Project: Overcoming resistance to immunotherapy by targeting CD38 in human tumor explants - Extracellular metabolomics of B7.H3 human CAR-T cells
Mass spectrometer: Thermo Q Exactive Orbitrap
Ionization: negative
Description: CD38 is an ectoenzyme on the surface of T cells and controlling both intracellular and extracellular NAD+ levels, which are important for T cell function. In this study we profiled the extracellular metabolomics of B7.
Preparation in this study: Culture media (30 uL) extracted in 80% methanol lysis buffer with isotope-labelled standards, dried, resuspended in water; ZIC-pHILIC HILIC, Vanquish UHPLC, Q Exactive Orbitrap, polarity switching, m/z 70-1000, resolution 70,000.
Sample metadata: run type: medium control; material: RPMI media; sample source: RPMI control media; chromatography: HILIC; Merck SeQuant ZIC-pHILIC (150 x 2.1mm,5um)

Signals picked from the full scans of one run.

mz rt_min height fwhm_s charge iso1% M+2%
395.063 8.11 2.8e5 18 - - -
491.084 8.11 2.8e5 25 - - -
82.030 8.11 2.8e5 33 - - -
327.047 8.13 2.2e6 10 1 13 -
102.056 8.13 2.1e6 14 - - -
450.104 8.13 1.4e6 16 - - -
549.055 8.13 9.3e5 23 - - -
396.095 8.13 5.8e5 24 - - -
170.985 8.13 4.7e5 16 - - -
362.089 8.13 3.7e5 20 - - -
180.015 8.13 2.8e5 8 - - -
360.062 8.15 6.9e5 13 - - -
295.079 8.15 6.1e5 10 - - -
361.058 8.17 2.9e6 13 - - -
172.001 8.17 3.4e5 15 - - -
361.007 8.19 2.5e6 30 1 17 -
190.072 8.19 1.1e6 9 - - -
360.011 8.19 6.4e5 30 - - -
539.122 8.19 5.7e5 8 - - -
336.074 8.19 4.3e5 10 - - -
332.051 8.19 4.1e5 21 - - -
390.048 8.19 3.0e5 16 - - -
427.052 8.19 3.0e5 12 - - -
381.077 8.21 1.0e6 18 - - -
330.051 8.21 7.9e5 21 - - -
478.137 8.21 7.6e5 12 - - -
416.014 8.21 2.8e5 10 - - -
409.025 8.23 2.5e6 12 1 16 -
417.010 8.23 7.0e5 7 - - -
309.021 8.23 5.4e5 16 - - -
343.088 8.23 5.3e5 12 - - -
319.067 8.23 4.7e5 25 - - -
447.061 8.23 4.5e5 10 - - -
455.047 8.23 4.4e5 8 - - -
290.033 8.23 4.3e5 23 - - -
533.024 8.23 3.3e5 7 - - -
371.986 8.23 2.7e5 10 - - -
362.053 8.25 2.5e6 8 1 14 -
344.975 8.25 9.0e5 8 - - -
408.028 8.25 5.9e5 14 - - -
487.002 8.25 5.3e5 8 - - -
313.020 8.25 5.0e5 16 - - -
372.970 8.25 3.4e5 10 - - -
369.120 8.27 2.9e6 9 1 14 -
243.050 8.27 1.6e6 28 1 15 -
247.093 8.27 1.1e6 12 - - -
362.986 8.27 9.4e5 9 - - -
173.081 8.27 8.7e5 9 - - -
326.090 8.27 7.1e5 9 - - -
116.983 8.27 6.2e5 18 - - -
124.040 8.27 5.2e5 54 - - -
91.022 8.27 4.6e5 60 - - -
433.079 8.27 4.4e5 16 - - -
345.027 8.29 1.2e6 17 1 20 -
380.100 8.29 7.7e5 10 - - -
368.124 8.29 7.4e5 10 - - -
370.061 8.29 6.8e5 13 - - -
200.067 8.29 6.8e5 13 - - -
348.080 8.29 6.1e5 8 - - -
462.105 8.29 5.8e5 9 - - -
389.072 8.29 5.1e5 23 - - -
355.051 8.29 4.9e5 21 - - -
202.035 8.29 4.0e5 24 - - -
344.031 8.29 3.5e5 15 - - -
375.056 8.29 3.4e5 45 - - -
272.077 8.29 3.4e5 13 - - -
230.066 8.29 3.2e5 18 - - -
377.062 8.29 3.1e5 8 - - -
200.056 8.31 2.6e6 13 1 9 -
454.120 8.31 7.8e5 10 1 22 -
334.058 8.31 7.1e5 16 1 37 -
480.153 8.31 6.0e5 9 1 31 -
179.018 8.31 4.1e5 13 - - -
503.112 8.31 2.9e5 10 - - -
273.061 8.31 2.8e5 16 - - -
376.049 8.31 2.8e5 16 - - -
320.062 8.33 7.0e5 14 - - -
372.114 8.33 6.8e5 10 - - -
166.034 8.33 4.3e5 10 - - -
165.019 8.33 4.3e5 20 - - -
494.119 8.33 3.7e5 12 - - -
369.084 8.33 2.8e5 13 - - -
495.115 8.35 1.6e6 10 1 22 -
381.084 8.35 1.5e6 10 1 16 -
363.022 8.35 1.1e6 13 - - -
258.982 8.35 8.0e5 13 - - -
363.074 8.35 7.0e5 10 - - -
269.961 8.35 6.5e5 13 - - -
451.126 8.35 5.0e5 10 - - -
346.117 8.35 4.0e5 8 - - -
380.088 8.35 3.9e5 35 - - -
170.052 8.35 3.5e5 10 - - -
202.043 8.35 3.2e5 18 - - -
543.153 8.35 2.9e5 8 - - -
334.074 8.35 2.8e5 9 - - -
203.053 8.36 1.9e6 9 - - -
370.140 8.36 1.7e6 9 - - -
245.114 8.36 1.6e6 9 1 14 -
345.103 8.36 5.4e5 20 - - -
206.071 8.36 3.8e5 13 - - -
